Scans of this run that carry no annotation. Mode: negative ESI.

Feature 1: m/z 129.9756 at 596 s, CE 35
m/z | height
----- | -----
51.008 | 13
54.029 | 12
57.942 | 10
61.988 | 1000
85.957 | 11
100.933 | 18
122.081 | 11

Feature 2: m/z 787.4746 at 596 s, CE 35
m/z | height
----- | -----
61.988 | 21
78.959 | 33
152.996 | 94
171.006 | 23
227.201 | 22
253.217 | 1000
254.220 | 34
255.233 | 407
281.249 | 19
391.224 | 13
425.828 | 12
483.272 | 18
719.487 | 630
720.490 | 26

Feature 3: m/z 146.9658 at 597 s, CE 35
m/z | height
----- | -----
61.988 | 1000
81.980 | 11
125.973 | 11
128.917 | 10

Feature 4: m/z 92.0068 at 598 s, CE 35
m/z | height
----- | -----
56.729 | 926
61.532 | 864
69.447 | 1000
70.805 | 967
72.432 | 873
74.672 | 845
76.098 | 907

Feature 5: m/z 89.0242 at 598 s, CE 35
m/z | height
----- | -----
50.767 | 214
55.357 | 179
55.421 | 167
55.846 | 188
59.481 | 205
64.863 | 162
65.393 | 173
70.102 | 181
77.645 | 166
82.108 | 177
89.024 | 1000

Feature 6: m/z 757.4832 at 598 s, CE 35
m/z | height
----- | -----
61.988 | 64
78.959 | 43
100.933 | 22
140.011 | 49
253.217 | 1000
254.221 | 627
255.233 | 407
256.236 | 223
281.248 | 33
305.309 | 25
452.276 | 32
688.493 | 97
689.495 | 629
757.486 | 30

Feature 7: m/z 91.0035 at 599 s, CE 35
m/z | height
----- | -----
52.723 | 812
53.240 | 825
61.444 | 1000
68.519 | 840

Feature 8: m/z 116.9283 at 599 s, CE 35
m/z | height
----- | -----
53.162 | 42
56.566 | 38
60.820 | 34
68.252 | 41
73.029 | 76
74.754 | 46
75.554 | 35
77.840 | 47
99.926 | 1000
116.928 | 634

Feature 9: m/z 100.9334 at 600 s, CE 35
m/z | height
----- | -----
60.322 | 1000
80.199 | 961
80.368 | 815

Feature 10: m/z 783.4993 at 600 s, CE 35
m/z | height
----- | -----
61.988 | 40
78.959 | 34
140.011 | 60
196.038 | 26
253.217 | 1000
254.221 | 479
281.249 | 384
282.252 | 229
479.298 | 20
714.509 | 64
715.439 | 23
715.511 | 501
716.520 | 30
783.496 | 24

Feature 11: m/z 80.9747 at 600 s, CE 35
m/z | height
----- | -----
51.243 | 925
51.594 | 951
55.830 | 891
59.561 | 959
71.969 | 1000
74.337 | 1000
76.600 | 959

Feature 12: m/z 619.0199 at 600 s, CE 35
m/z | height
----- | -----
61.988 | 232
78.959 | 183
150.000 | 128
152.995 | 306
227.201 | 298
255.233 | 1000
266.986 | 127
391.225 | 241
414.979 | 608
434.986 | 359
452.978 | 159
454.993 | 260
474.999 | 226
495.005 | 133

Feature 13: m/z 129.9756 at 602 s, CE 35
m/z | height
----- | -----
50.428 | 12
50.852 | 12
60.041 | 12
61.355 | 11
61.988 | 1000
73.538 | 15
113.746 | 13

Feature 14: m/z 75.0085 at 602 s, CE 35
m/z | height
----- | -----
57.879 | 362
58.464 | 324
61.282 | 356
65.508 | 377
71.125 | 325
75.008 | 1000

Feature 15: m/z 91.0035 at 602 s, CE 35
m/z | height
----- | -----
52.655 | 917
59.416 | 1000
66.141 | 977
69.438 | 870
72.769 | 933
75.399 | 982
76.906 | 922
89.392 | 977

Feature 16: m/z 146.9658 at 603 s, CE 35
m/z | height
----- | -----
61.988 | 1000
109.992 | 13
110.046 | 10
120.123 | 11

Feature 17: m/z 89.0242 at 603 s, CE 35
m/z | height
----- | -----
63.096 | 180
64.027 | 196
70.877 | 202
80.084 | 186
89.024 | 1000

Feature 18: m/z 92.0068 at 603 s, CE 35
m/z | height
----- | -----
55.667 | 1000
63.820 | 847
72.186 | 886
81.009 | 857
90.349 | 962

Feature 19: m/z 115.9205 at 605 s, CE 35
m/z | height
----- | -----
59.941 | 64
99.925 | 1000
105.103 | 73
115.920 | 756

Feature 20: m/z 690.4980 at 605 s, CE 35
m/z | height
----- | -----
61.988 | 48
78.959 | 62
140.011 | 69
227.201 | 191
253.217 | 1000
254.221 | 920
255.221 | 111
255.235 | 566
256.236 | 341
257.239 | 117
283.264 | 62
454.283 | 33
645.452 | 32
690.500 | 506

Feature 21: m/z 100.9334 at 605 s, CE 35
m/z | height
----- | -----
51.834 | 896
52.207 | 906
67.454 | 865
90.151 | 1000

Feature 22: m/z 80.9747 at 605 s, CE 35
m/z | height
----- | -----
50.350 | 883
63.479 | 1000
64.104 | 876
69.395 | 955
72.088 | 930
78.257 | 944

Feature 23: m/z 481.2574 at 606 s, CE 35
m/z | height
----- | -----
61.988 | 33
63.092 | 25
68.981 | 26
150.001 | 30
150.020 | 26
152.995 | 141
227.952 | 27
253.217 | 1000
254.221 | 51
290.987 | 28
396.385 | 25
444.468 | 25
452.023 | 25
481.257 | 273

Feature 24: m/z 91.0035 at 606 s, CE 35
m/z | height
----- | -----
58.243 | 958
58.840 | 972
60.357 | 1000

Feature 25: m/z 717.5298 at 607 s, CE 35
m/z | height
----- | -----
61.988 | 13
78.959 | 31
140.012 | 19
152.996 | 56
171.006 | 12
251.202 | 28
253.217 | 1000
254.221 | 279
255.222 | 51
281.249 | 46
282.252 | 52
283.265 | 95
284.268 | 64
717.527 | 103

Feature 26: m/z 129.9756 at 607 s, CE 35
m/z | height
----- | -----
61.988 | 1000
72.068 | 14
96.006 | 16
109.875 | 15

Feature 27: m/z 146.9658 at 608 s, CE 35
m/z | height
----- | -----
61.988 | 1000
68.506 | 12
74.272 | 12
75.195 | 15
75.959 | 14
77.851 | 13
83.408 | 12
86.674 | 14
88.279 | 12
101.549 | 14
112.606 | 12
115.926 | 17

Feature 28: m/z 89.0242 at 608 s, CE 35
m/z | height
----- | -----
50.111 | 137
89.024 | 1000

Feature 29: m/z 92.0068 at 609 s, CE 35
m/z | height
----- | -----
50.037 | 949
71.289 | 941
72.562 | 983
77.224 | 909
80.045 | 994
86.548 | 1000

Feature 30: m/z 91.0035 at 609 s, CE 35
m/z | height
----- | -----
50.626 | 1000
58.224 | 820
62.640 | 979
88.135 | 933

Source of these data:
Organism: Vibrio cholerae
Instrument: Thermo Fusion Orbitrap
Study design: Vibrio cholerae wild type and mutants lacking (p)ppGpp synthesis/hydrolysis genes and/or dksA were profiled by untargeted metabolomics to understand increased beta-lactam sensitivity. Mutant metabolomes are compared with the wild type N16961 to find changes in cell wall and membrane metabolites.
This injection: method: rp neg; material: bacterial cells; strain: N16961 background; factor: mutanat; sample source: Bacterial origin
Dataset: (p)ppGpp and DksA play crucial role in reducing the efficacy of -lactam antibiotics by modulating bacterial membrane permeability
